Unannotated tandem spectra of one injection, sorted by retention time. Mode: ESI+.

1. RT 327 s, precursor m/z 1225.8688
strong (>30%): 373.2715 817.5818 818.5848
medium (5-30%): 355.2607 374.2757 391.2809 799.5723 800.5714 819.5902
weak (<5%): 356.2633

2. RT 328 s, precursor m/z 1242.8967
strong (>30%): 426.3197 817.5776 818.5825 834.6080
medium (5-30%): 373.2699 427.3212 819.5896 835.6119 836.6071 839.5721

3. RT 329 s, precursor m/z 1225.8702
strong (>30%): 373.2710 817.5866 818.5881
medium (5-30%): 355.2572 374.2758 391.2837 651.6658 799.5656 800.5786 819.5853

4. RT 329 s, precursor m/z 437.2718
strong (>30%): 355.2614
medium (5-30%): 167.1022 211.0920 245.1539 251.1166 285.1110 319.1917 356.2676 434.2573 435.2695

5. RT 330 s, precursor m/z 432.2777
strong (>30%): 432.2769
medium (5-30%): 105.0284 125.0904 147.0767 149.0537 203.1383 227.1232 245.1335 399.2382 430.2757

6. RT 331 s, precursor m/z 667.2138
strong (>30%): 337.1030 353.0975
medium (5-30%): 227.1418 338.1060 354.1001 549.2271 609.2515
weak (<5%): 169.0975

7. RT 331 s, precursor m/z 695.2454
strong (>30%): 353.0975 365.1335 366.1371
medium (5-30%): 133.0832 337.1047 354.1000

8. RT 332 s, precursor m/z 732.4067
strong (>30%): 732.4065
medium (5-30%): 146.0588 227.1321 277.1746 335.2171 339.1877 353.0998 353.1397 391.2154 466.2077

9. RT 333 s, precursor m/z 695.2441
strong (>30%): 353.0966 365.1337
medium (5-30%): 133.0800 221.1321 337.1016 342.1439 354.1003 355.1041 366.1378 381.1221

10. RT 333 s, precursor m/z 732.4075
strong (>30%): 732.4052
medium (5-30%): 91.0532 183.1140 233.1554 303.2047 337.1010 355.2670 365.1323 466.2049 730.3840

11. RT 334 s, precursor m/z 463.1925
strong (>30%): 463.1949
medium (5-30%): 159.1129 163.1146 233.0787 347.1084 348.1126
weak (<5%): 117.0664 202.0691 316.6690 429.2298

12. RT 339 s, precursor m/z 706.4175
strong (>30%): 365.1345
medium (5-30%): 146.0556 163.0731 224.1986 310.1742 336.1482 366.1387 455.2290 456.2313 706.4147

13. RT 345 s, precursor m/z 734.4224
strong (>30%): 734.4249
medium (5-30%): 146.0572 193.0971 313.1788 337.1057 365.1347 417.2155 419.2310 466.2104 571.3444

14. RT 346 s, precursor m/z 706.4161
strong (>30%): 365.1332
medium (5-30%): 163.0721 177.1030 337.1076 366.1395 367.1402 395.2538 706.4143
weak (<5%): 310.1723 522.1768

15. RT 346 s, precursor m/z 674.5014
strong (>30%): 149.0553 163.0718 337.1039 365.1322
medium (5-30%): 95.0817 133.0809 175.1340 177.1117 233.1716 253.1510

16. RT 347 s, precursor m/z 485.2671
strong (>30%): 162.1092
medium (5-30%): 121.0574 149.0903 173.0723 221.1457 269.1327 324.1585 413.3013 426.1908 465.2540

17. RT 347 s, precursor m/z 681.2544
strong (>30%): 337.1021 365.1332
medium (5-30%): 338.1058 366.1374 679.4570

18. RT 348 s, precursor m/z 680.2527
strong (>30%): 337.1024 365.1332
medium (5-30%): 338.1065 366.1361

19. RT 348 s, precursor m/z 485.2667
strong (>30%): 162.1080
medium (5-30%): 103.0340 107.0797 133.0900 163.1122 324.1546 426.1911
weak (<5%): 173.0998 190.0216 413.2964

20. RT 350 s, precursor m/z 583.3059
strong (>30%): 337.1021 338.1069 583.3033
medium (5-30%): 213.1075 227.1241 254.2466 267.1497 335.0889 395.2024 396.2108

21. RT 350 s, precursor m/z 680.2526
strong (>30%): 337.1021 365.1335
medium (5-30%): 338.1025 366.1361

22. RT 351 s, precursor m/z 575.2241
strong (>30%): 261.1065 337.1017 365.1340
medium (5-30%): 262.1065 335.0833 338.1034 366.1351
weak (<5%): 189.1097 227.1238 336.0924

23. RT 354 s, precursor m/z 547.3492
strong (>30%): 337.1021
medium (5-30%): 162.1102 189.1116 233.0775 261.1047 338.1077 387.2321
weak (<5%): 125.0937 143.1022 227.1259

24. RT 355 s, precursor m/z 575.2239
strong (>30%): 261.1068 337.1029 365.1304
medium (5-30%): 227.1225 233.0804 338.1039 366.1362
weak (<5%): 125.0920 262.1100

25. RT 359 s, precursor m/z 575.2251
strong (>30%): 261.1078 337.1018 365.1349
medium (5-30%): 227.1240 228.1265 293.2085 338.1044 366.1386 369.2307 387.2337

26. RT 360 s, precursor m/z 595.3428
strong (>30%): 189.1080 227.1248 285.1173 337.1026 369.2226 387.2383 398.2302 409.2186 415.2345 595.3454

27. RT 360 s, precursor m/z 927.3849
strong (>30%): 927.3844
medium (5-30%): 366.2081 867.3636 923.0229
weak (<5%): 227.1405 426.2368 546.2948 597.3021 613.2910 868.3638

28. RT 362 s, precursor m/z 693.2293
strong (>30%): 337.1045
medium (5-30%): 338.1080 339.1093 351.2082 365.1313 377.2157 379.1111
weak (<5%): 184.0659 366.1389 691.3190

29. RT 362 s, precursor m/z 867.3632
strong (>30%): 867.3634
medium (5-30%): 156.0761 177.0899 239.1404 337.1021 481.7277 486.9691 747.3199 807.3336 829.9145

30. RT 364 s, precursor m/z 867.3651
strong (>30%): 453.1702 867.3582
medium (5-30%): 225.1308 261.1554 298.8803 366.2271 437.1960 454.1689 595.2189 807.3434

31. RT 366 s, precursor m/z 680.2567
strong (>30%): 337.1021 365.1339
medium (5-30%): 338.1103 366.1368 367.1393

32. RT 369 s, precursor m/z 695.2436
strong (>30%): 381.1290
medium (5-30%): 337.1024 338.1028 382.1325
weak (<5%): 337.2307

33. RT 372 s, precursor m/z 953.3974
strong (>30%): 953.4044
medium (5-30%): 305.1769 369.1947 409.2261 451.2480 455.1784 477.2803 577.3621 605.2773 639.3292

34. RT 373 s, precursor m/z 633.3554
strong (>30%): 321.1068 633.3557
medium (5-30%): 189.1346 300.3052 318.3090 321.2072 322.1126 335.2216 337.1034 631.3343

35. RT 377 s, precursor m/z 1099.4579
strong (>30%): 1099.4573
medium (5-30%): 337.0994
weak (<5%): 281.1750 365.1222 417.2335 478.2732 537.2954 538.2951 1039.4386 1096.5004

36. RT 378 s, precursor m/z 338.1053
strong (>30%): 92.9970 105.0271 105.0680 123.0786 124.0682 149.0562 200.9983 338.1022
medium (5-30%): 202.1278 217.0378

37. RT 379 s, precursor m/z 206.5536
strong (>30%): 105.0290 160.9873 197.0071
medium (5-30%): 77.0343 106.0343 178.9960 198.0122 199.0438 202.0125 203.0099

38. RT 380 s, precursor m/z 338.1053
strong (>30%): 149.0580 150.0614 209.1263 219.0211 338.1034
medium (5-30%): 121.0926 151.1458 160.9880 198.0162 237.0294

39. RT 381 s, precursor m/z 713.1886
strong (>30%): 399.0722 417.0839
medium (5-30%): 338.1043 371.0783 389.0844 400.0754 418.0900 420.0616
weak (<5%): 285.0634 337.1033

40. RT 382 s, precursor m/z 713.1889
strong (>30%): 399.0734 417.0837
medium (5-30%): 149.0568 400.0762 418.0865 419.0935
weak (<5%): 389.0814 420.0641

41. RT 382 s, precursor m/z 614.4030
strong (>30%): 282.2762
medium (5-30%): 252.2653 283.2813 300.2867
weak (<5%): 264.2653 280.2596

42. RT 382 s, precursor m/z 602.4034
strong (>30%): 270.2758 288.2865
medium (5-30%): 123.1147 149.0577 226.2491 240.2637 252.2634 268.2609 271.2828 289.2882

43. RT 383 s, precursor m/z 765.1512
strong (>30%): 149.0555 451.0346 469.0465
medium (5-30%): 470.0498 471.0459
weak (<5%): 389.0887

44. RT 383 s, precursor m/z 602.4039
strong (>30%): 270.2762 288.2875
medium (5-30%): 149.0567 240.2687 252.2653 268.2640 271.2778 272.2855 289.2919 337.1021

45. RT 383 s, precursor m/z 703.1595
strong (>30%): 389.0439 407.0565 409.0539
medium (5-30%): 149.0580 215.0214 371.0758 391.0422 408.0581 410.0558
weak (<5%): 285.0624

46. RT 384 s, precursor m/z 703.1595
strong (>30%): 389.0437 407.0552 409.0558
medium (5-30%): 133.0794 149.0541 391.0418 408.0573
weak (<5%): 215.0206 390.0505 410.0578

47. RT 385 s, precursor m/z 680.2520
strong (>30%): 337.1030 365.1327
medium (5-30%): 338.1046 366.1369

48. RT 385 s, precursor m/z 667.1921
strong (>30%): 337.1018
medium (5-30%): 149.0566 338.1042 351.1159 353.0757
weak (<5%): 665.4441

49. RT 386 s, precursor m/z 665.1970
strong (>30%): 337.1013
medium (5-30%): 338.1055 349.2798 353.0775
weak (<5%): 149.0568 351.0812

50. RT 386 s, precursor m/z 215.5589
strong (>30%): 105.0291 160.9873 178.9968 197.0092
medium (5-30%): 143.0021 184.0068 199.0393 199.0916 200.0846 202.0132

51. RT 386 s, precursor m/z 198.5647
strong (>30%): 105.0292 181.0296
medium (5-30%): 95.0469 101.0205 102.0201 106.0326 136.0393 145.0280 165.9903 188.0361

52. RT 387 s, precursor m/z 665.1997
strong (>30%): 337.1021
medium (5-30%): 338.1060 349.2809 353.0772
weak (<5%): 149.0571

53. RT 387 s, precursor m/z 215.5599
strong (>30%): 105.0291 197.0079 202.0109
medium (5-30%): 77.0476 106.0416 147.9789 160.9848 178.9985 183.9990 189.0417

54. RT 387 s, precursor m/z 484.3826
strong (>30%): 105.0291 149.0564 459.1275
medium (5-30%): 150.0595 326.1063 329.0849 355.1016 356.1020 460.1297 461.1247

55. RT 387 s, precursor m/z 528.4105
strong (>30%): 525.1736 526.1741
medium (5-30%): 117.0870 133.0809 149.0584 177.1081 263.0776 301.0939 319.1041 371.0726

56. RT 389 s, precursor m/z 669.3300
strong (>30%): 353.0760 355.2147 373.2252 391.2359
medium (5-30%): 282.2757 337.1052 338.1054 374.2289 392.2362 669.3282

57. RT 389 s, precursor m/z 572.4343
strong (>30%): 261.1078 337.1018
medium (5-30%): 133.0811 149.0546 282.2752 283.2803 313.2718 338.1100 569.2012 570.2116

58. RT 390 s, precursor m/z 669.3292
strong (>30%): 337.0997 338.1046 353.0736 373.2260
medium (5-30%): 177.1073 282.2752 374.2238 391.2367 392.2312 669.3356

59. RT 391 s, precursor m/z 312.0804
strong (>30%): 105.0293 149.0563

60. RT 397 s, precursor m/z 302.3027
strong (>30%): 254.2798 264.2652 282.2759
medium (5-30%): 95.0836 252.2641 255.2833 266.2831 283.2755 284.2894 285.2945

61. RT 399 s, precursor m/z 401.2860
strong (>30%): 105.0288 401.2847
medium (5-30%): 105.0614 109.0950 149.0515 163.0735 178.9679 249.0708 282.2744 399.3022

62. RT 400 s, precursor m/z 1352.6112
strong (>30%): 454.2928 855.4273 915.4246 975.4583 1352.6143
medium (5-30%): 455.2852 735.3752 856.4174 1275.5649 1275.6122

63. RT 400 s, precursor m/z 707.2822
strong (>30%): 365.1349
medium (5-30%): 165.0862 245.0728 337.1033 351.1196 366.1372 367.1359 387.2128 391.2427 397.1293

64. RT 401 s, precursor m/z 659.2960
strong (>30%): 345.1779
medium (5-30%): 149.0553 163.0701 289.1134 337.1008 346.1806 351.1167
weak (<5%): 335.1279

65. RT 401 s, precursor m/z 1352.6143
strong (>30%): 104.1029 345.1784 496.3342 555.3090 795.3871 855.4098 915.4506 975.4555 1216.5410 1352.6305

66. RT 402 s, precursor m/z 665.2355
strong (>30%): 337.1027 351.1177
medium (5-30%): 338.1078 352.1210
weak (<5%): 345.1800

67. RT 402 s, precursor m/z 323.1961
strong (>30%): 109.0006 136.9955
medium (5-30%): 137.9987 155.0063
weak (<5%): 98.9813 245.1178

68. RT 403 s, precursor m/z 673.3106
strong (>30%): 163.0689 345.1782
medium (5-30%): 105.0296 133.0809 149.0568 177.1122 283.1701 346.1814 351.1178 365.1323

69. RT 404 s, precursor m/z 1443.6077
strong (>30%): 1443.5996
medium (5-30%): 1062.5146 1438.6432 1440.6512
weak (<5%): 428.2442 529.3057 539.1859 840.4321 1061.5083 1242.5743

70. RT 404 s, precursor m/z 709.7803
strong (>30%): 133.0830 177.1093 221.1344 365.1347 366.1383
medium (5-30%): 165.0864 247.2008 291.2308 337.1044 397.1245

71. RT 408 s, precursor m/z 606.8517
strong (>30%): 133.1113 177.1479 221.1849 247.2573 291.2941
medium (5-30%): 89.0751 165.1244 175.1328 188.1406 495.3652

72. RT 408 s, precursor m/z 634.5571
strong (>30%): 133.1110 177.1489 247.2574 291.2930
medium (5-30%): 89.0751 165.1243 175.1322 221.1841 337.1832 351.1963

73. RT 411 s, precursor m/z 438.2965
strong (>30%): 266.2810
medium (5-30%): 267.2841 284.2926 364.2581
weak (<5%): 155.0076

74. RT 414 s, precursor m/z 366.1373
strong (>30%): 105.0288 163.0731 215.0132 366.1377
medium (5-30%): 106.0304 128.0641 143.0610 144.0964 161.0639 165.0948

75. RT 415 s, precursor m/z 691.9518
strong (>30%): 133.0821 177.1087 247.2030 291.2294
medium (5-30%): 89.0543 131.0670 165.0867 175.0934 221.1364 335.2542

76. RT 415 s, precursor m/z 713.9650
strong (>30%): 133.0829 177.1086 247.2034 291.2296
medium (5-30%): 89.0556 165.0874 221.1354 335.2581 365.1360 680.3994

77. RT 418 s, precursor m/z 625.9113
strong (>30%): 133.0815 165.0860 177.1089 247.2037 291.2292
medium (5-30%): 89.0551 121.0608 175.0940 221.1352 451.2307

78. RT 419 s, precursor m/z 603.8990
strong (>30%): 133.0824 177.1092 247.2030 261.1082 291.2304 337.1043 365.1340
medium (5-30%): 165.0867 209.1136 341.3028

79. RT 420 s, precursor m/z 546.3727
strong (>30%): 121.0599 133.0815 149.0575 163.0725 177.1093 247.2032 291.2283
medium (5-30%): 165.0888 175.0936 221.1371

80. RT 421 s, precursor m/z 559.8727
strong (>30%): 133.0818 177.1084 247.2025 291.2286
medium (5-30%): 89.0547 121.0601 147.0784 163.1085 165.0872 209.1133

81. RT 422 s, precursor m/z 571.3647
strong (>30%): 133.0821 149.0557 165.0891 177.1087 247.2031 291.2285 365.1334
medium (5-30%): 89.0534 121.0608 193.0834

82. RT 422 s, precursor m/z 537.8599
strong (>30%): 105.0293 133.0835 163.0731 177.1080 291.2309 363.1285 364.1186 503.1440 505.1432 507.1308

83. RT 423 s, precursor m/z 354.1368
strong (>30%): 105.0291 163.0718
medium (5-30%): 106.0319 164.0762 199.0419 303.0717 336.3220 337.3279 343.0998
weak (<5%): 200.0446

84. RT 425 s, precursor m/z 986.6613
strong (>30%): 133.0820 163.0731 986.6687
medium (5-30%): 175.0915 177.1080 221.1313 291.2344 335.2565 441.2728 969.6313

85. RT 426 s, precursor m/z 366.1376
strong (>30%): 105.0290 366.1396
medium (5-30%): 86.0922 106.0308 163.0708 182.9926 243.0980 350.3432
weak (<5%): 105.0683 215.0210

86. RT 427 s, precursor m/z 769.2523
strong (>30%): 427.1036 445.1148
medium (5-30%): 133.0814 163.0728 365.1354 366.1342 399.1045 428.1085 429.1085 446.1192

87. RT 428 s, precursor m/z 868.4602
strong (>30%): 341.3030 421.2691 526.3146
medium (5-30%): 106.0458 155.0073 342.3073 354.2974 422.2729 508.3051 527.3159

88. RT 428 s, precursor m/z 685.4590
strong (>30%): 133.0824 163.0689 177.1080 305.2449 341.3514 342.3383 344.3113 365.1326 683.3307 683.4274

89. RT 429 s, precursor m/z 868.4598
strong (>30%): 341.3024
medium (5-30%): 155.0081 342.3060 354.2984 421.2688 508.3039 526.3099 527.3185
weak (<5%): 173.0193 422.2744

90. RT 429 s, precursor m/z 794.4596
strong (>30%): 452.3131
medium (5-30%): 133.0823 155.0096 163.0726 280.2979 291.2293 298.3080 365.1336 434.3004 453.3143

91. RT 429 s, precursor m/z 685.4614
strong (>30%): 133.0812 177.1108 341.3510 362.1238 365.1316 683.4344
medium (5-30%): 305.2446 341.2634 343.2161 683.3284

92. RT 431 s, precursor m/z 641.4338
strong (>30%): 133.0832 163.0729 177.1092 639.4076
medium (5-30%): 165.0887 221.1357 282.2766 305.2462 365.1362 366.1382

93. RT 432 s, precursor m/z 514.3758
strong (>30%): 105.0299 133.0824 163.0714 177.1068 221.1355 301.1088 362.1242 504.1387
medium (5-30%): 363.1298 503.1386

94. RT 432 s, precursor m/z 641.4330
strong (>30%): 639.4049
medium (5-30%): 133.0797 163.0742 177.1106 199.1204 221.1340 261.2226 300.3243 305.2412 365.1344

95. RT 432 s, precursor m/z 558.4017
strong (>30%): 133.0820 177.1103 221.1405
medium (5-30%): 117.0859 149.0559 163.0717 178.1136 183.2079 449.3597 543.4717

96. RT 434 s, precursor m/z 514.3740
strong (>30%): 89.0557 133.0828 177.1073 221.1370 362.1317
medium (5-30%): 105.0297 113.1267 134.0835 283.1728 327.1977

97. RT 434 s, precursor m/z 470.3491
strong (>30%): 87.0392 89.0558 133.0819 177.1078 221.1318 468.7937
medium (5-30%): 105.0303 146.0897 175.0946 333.1948

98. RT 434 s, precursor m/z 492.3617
strong (>30%): 133.0822 177.1097
medium (5-30%): 89.0534 117.0877 155.0985 271.2627 283.1711 365.1260 384.2408 415.2588

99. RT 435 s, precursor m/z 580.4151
strong (>30%): 133.0836 177.1085
medium (5-30%): 89.0566 131.0667 221.1360 283.1748 365.1360 366.1411 577.3343 578.3407

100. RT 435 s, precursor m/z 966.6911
strong (>30%): 89.0543 133.0822 966.6918
medium (5-30%): 177.1129 183.2044 221.1366 341.3018 366.1371 949.6639 950.6519

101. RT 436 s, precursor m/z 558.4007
strong (>30%): 133.0821 149.0570 163.0721 177.1084 221.1371 365.1591
medium (5-30%): 89.0533 105.0289 193.0811 309.1868

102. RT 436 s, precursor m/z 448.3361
strong (>30%): 133.0821 177.1088
medium (5-30%): 89.0563 110.0651 151.0943 221.1329 283.0956 285.0616 293.0474 433.1963

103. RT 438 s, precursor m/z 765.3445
strong (>30%): 365.1340 423.1981
medium (5-30%): 366.1377 424.2005
weak (<5%): 367.1391

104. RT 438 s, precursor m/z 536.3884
strong (>30%): 89.0555 133.0816 177.1097 221.1365 261.1102 283.1723 337.2079
medium (5-30%): 134.0815 333.1869 353.2200

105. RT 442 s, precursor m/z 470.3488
strong (>30%): 89.0546 133.0825 177.1078
medium (5-30%): 124.0780 183.2090 221.1357 240.1480 283.1762 331.1675 333.1879

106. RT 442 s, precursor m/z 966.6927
strong (>30%): 133.0817 177.1095 966.6932
medium (5-30%): 89.0541 175.0926 183.2059 221.1386 227.2291 315.2845 950.6807

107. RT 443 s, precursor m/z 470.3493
strong (>30%): 133.0827 177.1080
medium (5-30%): 89.0529 117.0874 124.0775 131.0667 149.0536 221.1362 239.1459 309.1862

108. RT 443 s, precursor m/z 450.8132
strong (>30%): 89.0555 133.0817 177.1089
medium (5-30%): 127.1446 134.0842 221.1353 239.1459 241.2132 283.1725 333.1870

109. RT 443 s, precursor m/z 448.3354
strong (>30%): 133.0820 177.1096
medium (5-30%): 89.0536 149.0571 183.2039 209.0551 221.1372 283.1741 333.1898 445.3352

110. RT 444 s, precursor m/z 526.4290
strong (>30%): 184.0700
medium (5-30%): 104.1033 133.0814 149.0583 177.1088 327.1984 341.3018 524.3680
weak (<5%): 89.0559 124.9952

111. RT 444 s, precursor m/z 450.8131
strong (>30%): 133.0816 177.1079
medium (5-30%): 89.0546 144.0707 221.1373 241.2127 283.1749 333.1841 371.2085 377.2162

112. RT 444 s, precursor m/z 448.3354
strong (>30%): 89.0553 133.0829 177.1079
medium (5-30%): 188.0992 221.1353 289.1621 333.1926 340.2051 375.1941 437.2415

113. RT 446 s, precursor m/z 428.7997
strong (>30%): 133.0822 165.0870 177.1082 324.3233 333.1855 426.3574
medium (5-30%): 85.0248 89.0551 221.1360 325.3347

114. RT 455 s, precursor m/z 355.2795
strong (>30%): 339.2164 355.2766
medium (5-30%): 137.0937 151.0382 165.0623 223.1087 243.1029 284.2893 321.2067 338.3445

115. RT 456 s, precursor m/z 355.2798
strong (>30%): 355.2786
medium (5-30%): 105.0698 264.2665 321.2069 338.3384 339.2198 351.7402
weak (<5%): 105.0276 128.0607 293.1725

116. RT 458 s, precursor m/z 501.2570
strong (>30%): 445.1932 501.2565
medium (5-30%): 215.0419 233.0539 343.1260 371.1215 399.1878 401.2010 427.1811 446.1963

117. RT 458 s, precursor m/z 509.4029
strong (>30%): 133.0826 184.0706
medium (5-30%): 89.0552 104.1043 124.9968 149.0580 155.0088 177.1099 181.0196 240.0915

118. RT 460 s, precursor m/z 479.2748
strong (>30%): 136.9960 219.0019
medium (5-30%): 133.0825 147.0164 191.0070 200.9916 220.0065 237.0134 275.0663 293.0756

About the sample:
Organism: Homo sapiens
Mass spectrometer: maXis
Study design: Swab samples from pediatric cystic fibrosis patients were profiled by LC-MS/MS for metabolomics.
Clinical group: pediatric cystic fibrosis
Method: maXis LC-MS/MS
Study: Pediatric CF samples
Repository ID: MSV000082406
